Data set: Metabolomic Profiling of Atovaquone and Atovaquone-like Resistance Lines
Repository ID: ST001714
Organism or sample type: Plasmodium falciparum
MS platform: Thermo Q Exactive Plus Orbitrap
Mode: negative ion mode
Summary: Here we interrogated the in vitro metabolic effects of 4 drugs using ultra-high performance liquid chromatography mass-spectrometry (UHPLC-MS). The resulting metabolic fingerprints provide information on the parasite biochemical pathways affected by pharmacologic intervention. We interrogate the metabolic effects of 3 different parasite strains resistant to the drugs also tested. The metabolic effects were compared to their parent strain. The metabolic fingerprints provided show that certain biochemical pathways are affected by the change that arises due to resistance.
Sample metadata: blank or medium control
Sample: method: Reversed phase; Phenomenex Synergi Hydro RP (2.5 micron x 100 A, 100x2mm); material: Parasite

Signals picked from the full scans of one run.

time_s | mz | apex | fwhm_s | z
872 | 465.230 | 4.7e5 | 9 | 1
873 | 457.245 | 3.3e7 | 6 | 1
874 | 603.261 | 1.3e6 | 7 | 1
874 | 163.061 | 1.0e6 | 8 | 1
874 | 131.071 | 4.3e5 | 9 | -
875 | 157.087 | 6.5e6 | 11 | 1
875 | 455.229 | 1.7e6 | 6 | 1
875 | 453.213 | 1.0e6 | 6 | 1
876 | 584.381 | 1.8e6 | 6 | 1
877 | 155.072 | 4.3e6 | 8 | 1
877 | 165.019 | 3.1e6 | 6 | 1
877 | 121.029 | 8.4e5 | 11 | -
877 | 286.239 | 5.4e6 | 7 | 1
877 | 127.076 | 6.6e5 | 13 | -
878 | 388.271 | 1.6e6 | 16 | 1
880 | 327.179 | 4.8e5 | 7 | 1
880 | 198.114 | 4.5e5 | 46 | 1
880 | 187.097 | 1.2e6 | 17 | 1
881 | 227.090 | 1.2e6 | 8 | 1
881 | 305.197 | 1.4e6 | 7 | 1
881 | 289.185 | 6.4e5 | 11 | 1
882 | 143.108 | 4.5e5 | 12 | -
883 | 145.087 | 3.9e7 | 8 | 1
883 | 374.255 | 1.1e6 | 8 | 1
883 | 288.182 | 4.1e6 | 12 | -
883 | 144.067 | 2.2e6 | 6 | 1
883 | 345.276 | 1.0e6 | 9 | 1
884 | 173.082 | 3.2e6 | 9 | 1
887 | 111.082 | 6.2e5 | 18 | 1
887 | 471.223 | 3.9e6 | 7 | 1
887 | 225.113 | 6.8e5 | 7 | 1
888 | 443.229 | 9.1e6 | 8 | 1
888 | 603.261 | 1.9e6 | 7 | 1
888 | 442.208 | 1.6e6 | 7 | 1
888 | 335.108 | 1.4e6 | 9 | 1
888 | 334.115 | 7.0e5 | 9 | 1
888 | 457.244 | 1.5e7 | 7 | 1
888 | 299.141 | 6.5e5 | 7 | 1
888 | 602.265 | 5.0e5 | 7 | -
889 | 655.297 | 8.7e5 | 6 | 1
889 | 455.229 | 8.7e5 | 8 | 1
889 | 595.276 | 1.3e6 | 6 | 1
890 | 357.156 | 2.3e8 | 7 | 1
890 | 297.134 | 8.0e7 | 7 | 1
890 | 343.140 | 1.1e7 | 8 | 1
890 | 385.187 | 5.2e6 | 9 | 1
890 | 333.111 | 4.4e6 | 9 | -
890 | 123.618 | 2.0e6 | 7 | -
890 | 163.061 | 5.5e5 | 7 | -
891 | 473.239 | 1.2e6 | 5 | 1
893 | 175.097 | 8.7e6 | 9 | 1
893 | 453.213 | 7.4e5 | 18 | -
894 | 468.224 | 2.6e6 | 11 | 1
895 | 170.082 | 9.9e6 | 8 | 1
896 | 171.066 | 5.0e6 | 6 | 1
896 | 159.066 | 9.9e5 | 13 | 1
896 | 127.076 | 8.8e5 | 10 | 1
896 | 168.103 | 5.0e5 | 8 | 1
896 | 156.103 | 1.9e6 | 50 | 1
896 | 196.025 | 7.7e5 | 7 | 1
896 | 137.024 | 5.1e5 | 6 | -
897 | 187.097 | 1.4e6 | 11 | 1
900 | 401.182 | 1.7e6 | 10 | 1
900 | 439.159 | 1.5e6 | 13 | 1
900 | 512.323 | 1.1e6 | 10 | 1
900 | 457.208 | 1.0e6 | 13 | 1
900 | 485.239 | 5.2e5 | 10 | 1
901 | 455.229 | 8.9e5 | 8 | 1
901 | 387.166 | 6.4e5 | 10 | 1
901 | 141.092 | 4.4e5 | 15 | -
902 | 162.982 | 9.7e5 | 6 | -
902 | 118.992 | 4.7e5 | 6 | -
903 | 297.134 | 1.3e8 | 10 | 1
903 | 595.276 | 6.6e6 | 9 | 1
903 | 333.111 | 4.7e6 | 12 | 1
903 | 163.061 | 1.9e6 | 10 | -
903 | 185.082 | 7.8e5 | 5 | 1
903 | 483.224 | 7.7e5 | 6 | 1
903 | 179.472 | 6.3e5 | 10 | -
904 | 360.130 | 1.2e6 | 12 | 1
904 | 655.298 | 6.6e5 | 8 | 1
905 | 603.261 | 4.9e6 | 10 | 1
905 | 602.265 | 1.1e6 | 10 | -
905 | 323.131 | 5.6e5 | 13 | 1
905 | 597.282 | 5.2e5 | 9 | 1
906 | 542.297 | 2.4e6 | 6 | 1
907 | 244.155 | 2.8e6 | 8 | 1
907 | 274.166 | 1.4e6 | 32 | -
908 | 303.192 | 6.1e5 | 12 | 1
909 | 154.124 | 1.0e6 | 10 | -
909 | 469.208 | 4.7e5 | 7 | 1
909 | 129.092 | 4.7e5 | 9 | 1
913 | 226.145 | 6.3e5 | 18 | 1
914 | 246.171 | 9.8e5 | 10 | 1
914 | 184.098 | 7.5e5 | 9 | 1
914 | 264.952 | 6.5e5 | 12 | -
914 | 195.150 | 5.3e5 | 10 | 1
916 | 288.182 | 3.4e6 | 19 | 1
916 | 174.113 | 1.7e6 | 10 | 1
916 | 264.137 | 5.3e5 | 12 | -
919 | 505.989 | 1.2e6 | 13 | 1
919 | 242.140 | 7.3e5 | 16 | 1
921 | 313.130 | 5.3e5 | 7 | 1
922 | 198.114 | 8.1e5 | 9 | 1
922 | 373.151 | 6.6e5 | 8 | 1
922 | 199.098 | 5.3e5 | 8 | -
923 | 187.098 | 1.8e6 | 9 | 1
923 | 158.119 | 4.5e5 | 24 | 1
923 | 186.114 | 7.4e5 | 11 | -
925 | 275.069 | 7.1e5 | 7 | 1
925 | 200.129 | 4.6e5 | 10 | 1
928 | 392.264 | 6.3e5 | 7 | 1
929 | 286.239 | 1.2e7 | 8 | 1
930 | 230.176 | 4.3e5 | 13 | -
931 | 300.254 | 6.3e5 | 9 | 1
932 | 256.228 | 1.2e6 | 8 | 1
934 | 272.114 | 5.8e5 | 9 | -
935 | 512.323 | 6.1e5 | 8 | 1
935 | 343.140 | 4.4e6 | 7 | 1
935 | 443.229 | 9.1e5 | 7 | 1
935 | 360.130 | 5.3e5 | 9 | 1
936 | 297.134 | 2.9e7 | 7 | 1
936 | 357.156 | 2.5e7 | 8 | 1
936 | 457.245 | 2.9e6 | 7 | 1
936 | 333.111 | 1.5e6 | 10 | 1
936 | 385.187 | 1.2e6 | 7 | 1
936 | 584.381 | 1.1e6 | 7 | 1
936 | 401.182 | 1.0e6 | 8 | 1
936 | 595.276 | 9.0e5 | 5 | 1
936 | 540.281 | 5.3e5 | 6 | 1
936 | 439.159 | 5.1e5 | 9 | 1
940 | 455.229 | 5.1e5 | 8 | 1
940 | 484.255 | 4.9e5 | 7 | 1
944 | 399.323 | 1.0e6 | 11 | 1
944 | 270.208 | 5.2e5 | 8 | 1
944 | 385.308 | 4.5e5 | 10 | 1
949 | 388.271 | 9.6e5 | 11 | 1
949 | 499.412 | 7.6e5 | 10 | 1
952 | 319.213 | 5.4e6 | 7 | 1
952 | 341.195 | 1.9e6 | 7 | 1
952 | 327.198 | 4.9e5 | 7 | 1
959 | 517.422 | 1.0e6 | 17 | 1
963 | 286.239 | 2.9e6 | 11 | 1
965 | 355.261 | 7.4e5 | 9 | 1
968 | 357.313 | 2.7e6 | 16 | 1
970 | 268.228 | 4.9e5 | 9 | 1
974 | 345.276 | 4.3e5 | 17 | 1
974 | 570.449 | 5.5e5 | 8 | 1
974 | 285.255 | 4.3e5 | 13 | 1
976 | 294.133 | 7.6e5 | 8 | 1
976 | 425.266 | 4.5e5 | 6 | 1
977 | 318.154 | 7.7e5 | 9 | 1
983 | 326.197 | 5.0e5 | 10 | 1
995 | 286.239 | 3.3e6 | 10 | 1
996 | 405.283 | 6.5e5 | 22 | 1
996 | 406.279 | 1.3e6 | 22 | 1
997 | 300.254 | 3.1e7 | 11 | 1
997 | 459.381 | 1.1e6 | 8 | 1
997 | 310.238 | 6.7e5 | 10 | 1
997 | 601.516 | 6.1e5 | 8 | 1
997 | 382.258 | 4.5e5 | 9 | 1
997 | 317.244 | 2.1e6 | 9 | 1
1001 | 529.422 | 1.4e6 | 8 | 1
1001 | 284.187 | 4.5e5 | 9 | 1
1003 | 288.182 | 8.5e6 | 10 | 1
1004 | 274.166 | 6.9e5 | 11 | 1
1004 | 316.213 | 4.3e5 | 11 | 1
1004 | 499.412 | 5.7e5 | 11 | 1
1006 | 258.135 | 4.3e5 | 8 | 1
1006 | 429.370 | 5.6e5 | 16 | 1
1009 | 284.223 | 2.2e6 | 10 | 1
1010 | 270.244 | 5.1e6 | 15 | 1
1013 | 272.187 | 1.2e6 | 9 | 1
1020 | 294.132 | 9.9e5 | 10 | 1
1020 | 441.297 | 6.7e5 | 9 | 1
1020 | 264.197 | 5.8e5 | 11 | 1
1020 | 425.266 | 9.9e5 | 6 | 1
1020 | 318.154 | 8.6e5 | 9 | -
1023 | 552.438 | 1.2e6 | 8 | 1
1023 | 399.323 | 2.4e6 | 13 | 1
1023 | 339.302 | 5.1e5 | 13 | 1
1026 | 359.255 | 5.4e5 | 18 | 1
1027 | 422.303 | 9.8e5 | 7 | 1
1028 | 296.186 | 7.3e5 | 6 | 1
1030 | 353.281 | 2.0e6 | 9 | 1
1031 | 359.292 | 9.6e5 | 11 | 1
1032 | 254.140 | 3.6e6 | 7 | 1
1033 | 275.026 | 3.2e7 | 6 | 1
1033 | 274.203 | 2.0e6 | 10 | -
1033 | 551.060 | 1.3e6 | 5 | 1
1033 | 357.029 | 7.8e5 | 6 | 1
1033 | 530.173 | 4.8e5 | 5 | 1
1033 | 279.018 | 4.5e5 | 6 | 1
1035 | 270.244 | 3.7e6 | 8 | 1
1040 | 332.170 | 2.4e6 | 16 | 1
1040 | 441.334 | 1.3e6 | 9 | 1
1040 | 331.173 | 1.2e6 | 15 | -
1041 | 436.319 | 3.3e6 | 7 | 1
1041 | 469.292 | 4.3e6 | 7 | 1
1041 | 308.148 | 3.8e6 | 12 | 1
